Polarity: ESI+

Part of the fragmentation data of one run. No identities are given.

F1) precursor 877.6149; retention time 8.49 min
strong (>30%): 117.0910 215.1469 505.3372 873.5856 874.0825 874.5886 875.0844
medium (5-30%): 81.0292 99.0800 101.0960 115.0779 157.1208 175.1316 186.1245 233.1739 235.1615 237.1575 244.1669 273.1904 288.1903 302.2059 331.2260 389.2556 419.2546 447.2981 491.3237 549.3616 563.3804 607.4089 621.4303 679.4644 709.4677 737.5138 767.5077 825.5480 875.5903

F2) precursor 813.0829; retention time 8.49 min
strong (>30%): 175.1320 447.2930 563.3790 621.4090 813.0823
medium (5-30%): 87.0456 99.0794 101.0958 108.0860 115.0751 117.0906 137.1065 157.1209 166.1277 204.1535 233.1735 284.2108 291.2148 302.2063 302.7167 313.1962 331.2295 371.2348 389.2504 445.2733 505.3316 564.3817 679.4565 737.5016 795.5447 796.5488 809.5615 810.5723

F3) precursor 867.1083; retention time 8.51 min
strong (>30%): 867.0964
medium (5-30%): 108.0859 117.0892 175.1331 233.1730 262.1957 863.6365 864.6261 865.5844
weak (<5%): 87.0450 99.0800 101.0943 103.0738 115.0735 137.1078 157.1250 159.1365 166.1239 176.1364 190.1411 195.1469 197.1455 204.1520 291.2159 425.3071 447.2917 563.3848 629.4647 715.5324 737.5047 814.5524 815.0480 837.5630 864.1141 864.5739 865.1190

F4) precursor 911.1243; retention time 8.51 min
strong (>30%): 911.1223
medium (5-30%): 908.6535 909.6184
weak (<5%): 87.0438 99.0798 101.0971 117.0920 157.1216 175.1334 204.1541 226.1679 233.1756 291.2189 301.1622 331.2167 349.2597 369.2514 389.2619 418.2909 449.2984 563.3776 619.4023 621.4227 637.4182 679.4502 737.4881 738.5116 782.5401 823.5495 828.5194 837.5707 865.5947 907.5996 907.6633 908.1382 909.1369

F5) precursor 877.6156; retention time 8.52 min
strong (>30%): 101.0959 117.0904 175.1318 186.1218 215.1474 233.1752 244.1663 273.1880 302.2091 419.2608 477.3049 505.3479 563.3745 621.4135 679.4639 709.4730 767.5192 873.5822 874.0869 874.5906 875.5900
medium (5-30%): 87.0444 99.0786 115.0753 157.1204 201.1292 208.1392 324.2195 331.2272 340.2357 389.2500 447.2934 593.3907 607.4008 665.4512 825.5601

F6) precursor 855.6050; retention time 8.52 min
strong (>30%): 175.1311 447.2953 563.3767 851.5676 852.0739 852.5756
medium (5-30%): 87.0449 99.0797 101.0957 117.0915 143.1053 186.1245 215.1446 233.1730 244.1681 266.1755 273.1858 295.1981 302.2146 302.7048 331.2279 389.2527 433.2767 503.3170 505.3354 549.3588 561.3558 621.4199 677.4468 679.4631 737.5027 781.5242 795.5491 839.5803 853.0658 853.5883

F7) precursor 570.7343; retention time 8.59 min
strong (>30%): 108.0846 115.0767 117.0904 137.1060 166.1263 175.1311 186.1246 233.1739
medium (5-30%): 87.0451 99.0801 101.0809 103.0750 130.0987 157.1043 157.1196 159.1195 185.1172 195.1480 195.7998 196.1373 206.1399 215.1468 273.1852 302.2150 317.1757 319.1903 349.2581 389.2564 433.2798 447.2960 491.3163 503.3155 505.3373 561.3550 563.3766 567.3925

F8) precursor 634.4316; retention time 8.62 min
strong (>30%): 634.4254
medium (5-30%): 108.0860 117.0926 137.1050 175.1325 233.1741
weak (<5%): 87.0426 99.0814 101.0971 115.0737 157.1220 166.1272 186.1277 193.1193 206.1414 211.0956 215.1431 224.1700 235.1585 311.2119 313.1971 349.2569 375.2342 419.2616 431.2714 447.2902 449.2757 487.3157 505.3361 563.3746 565.3444 621.4229 631.4363 632.1596 632.4447 632.7731

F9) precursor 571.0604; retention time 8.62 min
strong (>30%): 108.0854 115.0742 117.0901 166.1276 175.1326 195.1501 447.2948
medium (5-30%): 81.0318 87.0433 99.0816 101.0962 157.1220 186.1247 191.1277 195.8036 206.1393 215.1452 237.1575 273.1916 273.6968 313.1939 317.1890 329.1904 375.2375 383.3329 389.2542 445.2777 491.3168 505.3385 549.3619 563.3776 568.3950 569.3846

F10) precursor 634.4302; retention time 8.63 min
strong (>30%): 634.4252
medium (5-30%): 117.0897 137.1074
weak (<5%): 81.0310 87.0452 89.0579 97.0663 99.0799 108.0850 115.0753 118.0937 166.1266 175.1326 177.1176 186.1234 195.1486 195.8039 206.1393 209.0757 233.1772 243.1556 255.1557 273.1819 329.1862 347.2099 371.2433 405.2478 447.2911 505.3302 506.3403 507.3073 563.3812 607.3981 621.4102 631.4216 631.9119

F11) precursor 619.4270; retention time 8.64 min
strong (>30%): 619.4182
medium (5-30%): 108.0850 117.0906 175.1321 215.1428 233.1774 243.9388 245.9351 246.9218 247.9310 274.9309 287.9477 289.9480 290.9276 331.9507 393.9707 413.9766 415.9688 455.9883 475.9955 477.9877 540.0024 558.0144 563.3851 616.4868 617.4433
weak (<5%): 81.0272 89.0587 99.0810 229.9259 244.9261 267.9365 311.9430 333.1692 351.9553 373.9664

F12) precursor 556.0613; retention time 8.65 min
strong (>30%): 81.0315 87.0443 99.0800 108.0864 117.0905 137.1058 166.1288 175.1315 186.1236 195.8041 196.1379 224.1677 233.1754 389.2529 447.2952
medium (5-30%): 115.0743 157.1201 195.1502 204.1556 215.1537 244.1664 272.1849 273.1837 291.2122 302.2161 313.1955 371.2357 387.2372 390.2547 425.3058 448.3006 483.3506 505.3277 506.3288 545.3510 554.3688

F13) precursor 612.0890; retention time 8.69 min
strong (>30%): 108.0860 115.0749 117.0904 175.1325 233.1756 247.8281 267.1774 447.2941 609.3974 610.0742
medium (5-30%): 81.0306 99.0796 101.0955 137.1103 157.1220 166.1302 186.1270 197.1169 201.1265 215.1445 230.1510 243.1604 257.8297 262.8354 273.1880 351.2265 361.2208 395.2460 402.2621 409.2646 424.2743 467.3076 511.3369 593.3901 609.6469 610.4080

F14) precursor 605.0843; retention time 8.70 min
strong (>30%): 99.0792 108.0858 117.0909 166.1269 175.1324 215.1477 233.1733 244.1673 447.2913
medium (5-30%): 81.0321 101.0971 115.0746 137.1087 157.1038 157.1221 179.1173 186.1258 195.1531 195.8037 224.1707 235.1574 266.1845 273.1790 291.2170 302.2072 361.2310 389.2517 445.2709 477.2980 505.3362 535.3465 549.3585 563.3877 602.4656 603.4095 603.4587

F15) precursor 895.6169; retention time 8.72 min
strong (>30%): 895.6155
medium (5-30%): 233.1741 893.1372 893.6417
weak (<5%): 81.0306 87.0454 99.0802 101.0960 108.0858 115.0754 117.0903 137.1055 157.1239 159.1364 166.1280 173.1186 175.1326 176.1404 204.1550 217.1758 244.1739 262.1983 273.1885 291.2163 313.2314 447.2902 563.3721 621.4222 679.4589 839.5426 843.5604 844.0698 853.5841 892.0963 892.5833 892.6580

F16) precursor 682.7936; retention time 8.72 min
strong (>30%): 682.7886
medium (5-30%): 101.0981 108.0850 117.0897 137.1067 175.1339 233.1752 681.1320
weak (<5%): 81.0314 87.0430 99.0797 115.0731 133.0775 157.1201 173.1126 176.1360 206.1391 215.1501 223.1330 255.1553 291.2170 302.2041 361.2161 433.2746 437.2778 475.3110 537.3259 549.3330 563.3804 634.4233 679.4707 679.8410 680.4787

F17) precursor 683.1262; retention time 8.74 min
strong (>30%): 683.1229
medium (5-30%): 99.0798 117.0923 175.1325 233.1752
weak (<5%): 87.0431 89.0604 101.0932 108.0863 115.0747 137.1022 157.1201 161.1160 166.1295 195.1490 206.1379 215.1547 267.1784 291.2166 331.2270 389.2458 435.2560 479.2809 493.3023 527.3831 537.3191 609.3874 679.4644 680.4674 681.1310 681.5203

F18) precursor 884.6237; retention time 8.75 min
strong (>30%): 99.0811 101.0965 115.0749 117.0909 157.1229 175.1324 186.1239 208.1382 215.1456 233.1750 237.1585 244.1663 266.1767 273.1874 295.2018 302.2063 324.2243 331.2260 353.2377 389.2659 447.2911 491.3183 503.3204 505.3343 563.3754 607.4045 621.4179 665.4428 679.4600 723.4836 737.4984 781.5253 880.5920 881.0905 881.6003 882.6184

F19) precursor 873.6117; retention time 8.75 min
strong (>30%): 873.6022
medium (5-30%): 117.0907 175.1340 233.1749
weak (<5%): 87.0433 99.0799 101.0951 108.0863 115.0745 137.1065 157.1217 159.1374 161.1155 176.1370 195.1527 204.1545 215.1645 219.1585 226.1635 234.1786 255.1893 262.1975 284.2091 284.7059 291.2176 320.2441 349.2609 407.2971 411.2910 447.3017 541.4147 679.4544 870.6370 871.1163 871.6249 871.6923

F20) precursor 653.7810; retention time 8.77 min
strong (>30%): 653.7720
medium (5-30%): 99.0801 115.0745 117.0909 175.1316 233.1717 505.3288
weak (<5%): 81.0307 87.0430 101.0610 101.0798 108.0863 137.1079 157.1235 166.1290 191.1304 195.1491 195.8042 215.1542 244.1642 389.2520 405.2488 411.3592 429.2854 445.2747 448.2919 449.2749 463.2890 491.3211 503.3190 507.3131 563.3796 621.4182 651.4282 651.4621 652.1229

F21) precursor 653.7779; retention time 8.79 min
strong (>30%): 653.7737
medium (5-30%): 99.0815 117.0900 157.1218 175.1339
weak (<5%): 87.0444 108.0852 115.0751 133.0870 137.1051 159.1194 166.1273 186.1271 195.8078 215.1488 228.8172 233.1729 281.8559 291.2188 337.2152 389.2540 391.2235 419.2673 447.2957 505.3415 506.3423 545.3639 563.3854 603.4102 607.4091 651.7906

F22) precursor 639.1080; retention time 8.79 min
strong (>30%): 87.0430 99.0783 108.0854 117.0903 137.1066 166.1274 175.1335 186.1248 195.1511 211.0940 215.1503 233.1753 389.2518 563.3781 635.4600 636.4741
medium (5-30%): 79.0658 101.0965 115.0713 177.1226 196.1410 206.1405 214.1372 230.1517 244.1639 255.1580 259.8497 273.1877 433.2792 447.2918 477.3079 505.3398 521.3250 617.4648 637.4263 637.4653

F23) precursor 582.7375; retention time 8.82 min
strong (>30%): 81.0310 99.0801 108.0856 117.0908 175.1325 186.1233 215.1441 233.1751 247.8288 248.1659 267.1784 273.1860 302.2109 351.2256 380.2459 389.2545 409.2654 411.3614 438.2898 447.2907 467.3115 487.3220 505.3344 563.3743
medium (5-30%): 115.0745 137.1069 157.1060 157.1191 247.1543 313.2002 331.2092 371.2358 409.7665 437.2871 554.8731 580.3914

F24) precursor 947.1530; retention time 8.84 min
strong (>30%): 947.1493
medium (5-30%): 945.6452
weak (<5%): 87.0408 99.0786 101.0960 117.0892 157.1245 175.1369 193.1121 208.1351 233.1735 262.1951 320.2387 324.2191 378.2825 389.2485 407.2995 416.2893 420.2614 447.3056 505.3410 563.3696 607.4156 767.5117 773.5989 795.5415 859.0716 859.5807 873.5988 874.1050 874.6061 902.1140 943.5797 944.1735 944.6624 945.1398

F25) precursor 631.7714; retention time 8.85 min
strong (>30%): 117.0908 175.1351 186.1231 233.1724 628.7479 629.0735 629.4958
medium (5-30%): 81.0302 87.0452 89.0617 99.0800 101.0946 108.0863 115.0736 157.1036 157.1213 166.1263 205.1432 215.1466 243.1556 351.2222 389.2535 395.7585 424.2646 425.2785 433.2784 437.2768 447.2935 453.2965 453.7894 467.8109 491.3251 518.3387 563.3779 621.4199 629.4185

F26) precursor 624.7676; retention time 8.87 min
strong (>30%): 622.0293
medium (5-30%): 117.0916 540.0045 623.0317
weak (<5%): 108.0856 115.0756 166.1277 175.1334 243.9414 245.9339 246.9199 247.9330 331.9514 393.9711 413.9778 475.9916 477.9897 558.0150 621.4250

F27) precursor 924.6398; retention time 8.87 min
strong (>30%): 924.6349
medium (5-30%): 117.0905 922.1629 922.6572
weak (<5%): 99.0818 101.0983 108.0865 115.0750 147.0990 157.1277 161.1176 166.1289 175.1326 176.1344 204.1522 219.1539 233.1784 262.1883 287.1827 291.2265 331.2289 349.2578 445.2748 505.3399 603.4057 619.4053 723.4888 737.5069 745.5289 853.5815 872.5907 873.1025 873.6033 911.6058 921.6552 921.9987

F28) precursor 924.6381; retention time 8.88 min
strong (>30%): 924.6356
weak (<5%): 87.0448 108.0858 115.0746 157.1247 159.1388 166.1290 175.1352 186.1275 204.1539 226.1698 233.1742 262.1977 291.2180 349.2583 371.2277 407.3025 505.3312 563.3865 564.3769 621.4214 679.4667 737.4988 765.4976 839.5867 853.5800 873.0939 873.6070 897.6143 921.6928 922.0093 922.1623 922.6607 923.0082 923.0880 923.1335

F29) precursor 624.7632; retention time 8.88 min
strong (>30%): 622.0281
medium (5-30%): 540.0051 623.0308 624.7562
weak (<5%): 108.0856 117.0903 175.1335 245.9365 393.9696 475.9921 477.9896 558.0153

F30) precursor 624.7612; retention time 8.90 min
strong (>30%): 622.0285 624.7554
medium (5-30%): 540.0060 623.0333
weak (<5%): 99.0815 117.0914 137.1056 175.1332 233.1725 243.9417 245.9362 246.9199 247.9305 269.9375 289.9404 331.9518 389.2518 393.9705 475.9929 477.9879 558.0205 621.4195
